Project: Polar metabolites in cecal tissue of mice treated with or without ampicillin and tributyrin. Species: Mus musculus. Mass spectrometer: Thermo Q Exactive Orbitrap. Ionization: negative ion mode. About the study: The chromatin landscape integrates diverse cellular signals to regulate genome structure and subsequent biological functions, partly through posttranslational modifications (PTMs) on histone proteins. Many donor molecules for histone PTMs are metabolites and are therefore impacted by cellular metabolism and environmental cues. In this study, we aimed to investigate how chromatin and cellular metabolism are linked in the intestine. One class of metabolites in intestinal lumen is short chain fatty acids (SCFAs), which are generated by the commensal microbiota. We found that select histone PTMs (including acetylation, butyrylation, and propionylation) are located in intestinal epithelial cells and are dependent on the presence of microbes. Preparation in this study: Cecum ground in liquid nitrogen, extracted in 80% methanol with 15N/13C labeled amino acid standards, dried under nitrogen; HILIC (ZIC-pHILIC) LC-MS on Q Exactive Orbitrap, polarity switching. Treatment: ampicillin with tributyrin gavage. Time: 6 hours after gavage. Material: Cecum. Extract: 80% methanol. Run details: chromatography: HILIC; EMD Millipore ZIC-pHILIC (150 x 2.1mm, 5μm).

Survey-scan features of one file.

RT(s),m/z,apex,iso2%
292,515.669,2.0e5,-
294,349.002,3.0e5,-
294,342.088,2.1e5,-
294,200.078,2.1e5,-
294,150.067,1.0e5,-
294,135.045,8.4e4,-
294,343.213,8.3e4,-
294,113.036,7.3e4,-
294,328.249,6.9e4,-
294,97.066,4.4e4,-
294,195.066,4.3e4,-
294,671.466,3.7e5,-
294,643.289,3.2e5,-
294,784.514,2.4e5,-
296,214.145,1.4e5,-
296,257.078,4.2e4,-
296,699.496,2.6e5,-
296,700.529,2.2e5,-
296,828.575,1.6e5,-
296,697.481,1.5e5,-
298,151.051,2.8e5,-
298,117.019,4.2e4,-
298,160.052,4.0e4,-
298,803.564,2.2e5,-
298,844.608,1.3e5,-
299,102.056,3.0e5,-
299,131.037,2.0e5,-
299,163.025,1.7e5,-
299,163.063,1.5e5,-
299,61.009,1.3e5,-
299,72.993,1.3e5,-
299,177.078,7.8e4,-
299,172.063,7.7e4,-
299,119.062,6.4e4,-
299,162.067,6.4e4,-
299,162.079,6.2e4,-
299,94.041,4.9e4,-
299,146.055,4.8e4,-
299,140.047,4.4e4,-
299,174.079,4.2e4,-
299,123.068,3.9e4,-
300,614.210,1.6e5,-
300,701.511,1.3e5,-
301,238.109,3.9e4,-
302,673.481,3.1e5,-
302,742.540,2.2e5,-
302,844.570,1.3e5,-
302,695.467,1.2e5,-
302,747.518,7.6e4,-
303,60.977,1.4e5,-
303,61.008,1.2e5,-
303,93.009,7.5e4,-
303,750.544,2.4e5,-
303,826.561,1.8e5,-
303,465.305,1.1e5,-
303,821.575,1.1e5,-
303,767.543,1.0e5,-
303,728.561,8.3e4,-
303,848.602,5.3e4,-
305,127.051,6.3e4,-
305,227.202,4.1e4,-
305,854.592,1.2e5,-
305,726.375,5.4e4,-
305,598.245,4.6e4,-
307,60.931,5.3e4,-
307,830.592,2.5e5,-
307,805.580,2.0e5,-
307,743.544,1.1e5,-
309,114.936,1.3e5,-
309,60.978,1.1e5,-
309,213.089,7.8e4,-
309,166.062,6.3e4,-
309,108.040,6.0e4,-
309,134.895,5.9e4,-
309,120.020,5.4e4,-
309,115.015,4.2e4,-
309,746.514,1.5e5,-
309,726.545,9.6e4,-
309,843.559,7.2e4,-
309,499.163,6.1e4,-
309,860.539,5.3e4,-
309,716.523,5.2e4,-
309,724.500,4.4e4,-
310,285.207,4.9e4,-
310,184.025,4.3e4,-
310,148.063,4.0e4,-
311,846.586,1.4e5,-
311,515.792,6.4e4,-
311,845.573,4.6e4,-
312,123.020,6.0e4,-
312,133.060,4.8e4,-
312,119.035,4.0e4,-
312,832.605,1.2e5,-
312,751.549,9.9e4,-
312,829.579,7.7e4,-
314,114.056,7.4e4,-
314,820.571,2.2e5,-
314,778.575,5.2e4,-
316,114.936,1.5e5,-
316,328.162,1.3e5,-
316,129.092,4.0e4,-
316,748.528,2.1e5,-
316,847.590,8.0e4,-
316,855.596,7.3e4,-
316,657.332,6.7e4,-
316,738.508,6.2e4,-
316,792.542,4.8e4,-
318,61.008,1.4e5,-
318,242.075,4.7e4,-
318,818.555,2.7e5,-
318,774.540,8.4e4,-
318,724.528,6.9e4,-
318,714.508,6.3e4,-
319,131.037,2.1e5,-
319,162.079,5.6e4,-
319,328.664,5.5e4,-
319,213.089,5.4e4,-
319,115.015,4.5e4,-
319,158.082,4.4e4,-
320,842.555,1.2e5,-
320,622.307,5.7e4,-
320,845.611,4.6e4,-
321,254.080,4.9e4,-
322,870.586,9.3e4,-
322,716.523,7.0e4,-
323,190.074,3.9e4,-
323,528.300,1.8e5,-
323,848.600,6.2e4,-
323,607.350,4.8e4,-
323,852.577,4.7e4,-
323,842.591,4.5e4,-
325,82.030,3.0e5,-
325,143.035,1.1e5,-
325,242.070,8.0e4,-
325,461.997,1.3e5,-
325,795.016,9.1e4,-
325,745.121,8.9e4,-
325,740.523,7.5e4,-
325,747.518,7.4e4,-
325,800.545,4.7e4,-
327,399.001,3.4e5,10
327,111.009,1.8e5,-
327,432.981,7.3e4,-
327,350.108,5.0e4,-
327,484.156,1.1e5,-
327,791.022,5.9e4,-
327,775.546,4.3e4,-
329,157.051,3.4e5,-
329,202.109,1.6e5,-
329,270.125,1.5e5,-
329,233.039,9.8e4,-
329,157.123,7.6e4,-
329,430.984,6.6e4,-
329,744.118,3.2e5,-
329,746.115,3.1e5,37
329,544.963,2.7e5,-
329,620.292,1.9e5,-
329,477.104,1.5e5,-
329,595.384,1.1e5,-
329,793.019,1.0e5,-
329,617.272,1.0e5,-
329,532.286,8.8e4,-
329,635.135,5.7e4,-
330,173.998,2.8e5,-
330,114.936,1.5e5,-
330,269.045,1.4e5,-
330,261.134,1.1e5,-
330,113.061,6.6e4,-
330,210.044,4.1e4,-
330,241.083,4.1e4,-
331,864.294,1.5e5,-
331,594.241,1.3e5,-
331,476.961,8.3e4,-
331,474.965,6.1e4,-
331,536.359,4.9e4,-
331,778.574,4.7e4,-
332,72.992,1.5e5,-
332,61.009,1.3e5,-
332,206.082,1.0e5,-
332,93.009,8.8e4,-
332,314.115,5.8e4,-
332,141.019,5.0e4,-
332,598.309,1.7e5,-
332,665.283,1.0e5,-
332,500.268,8.6e4,-
332,519.288,5.7e4,-
332,752.557,5.6e4,-
334,120.057,4.1e5,-
334,133.052,3.5e5,-
334,130.041,3.1e5,-
334,118.041,3.0e5,-
334,144.955,2.9e5,-
334,131.036,2.5e5,-
334,136.052,2.5e5,-
334,124.052,2.4e5,-
334,150.067,2.4e5,-
334,148.052,2.2e5,-
334,69.009,2.2e5,-
334,171.068,2.2e5,-
334,122.036,2.1e5,-
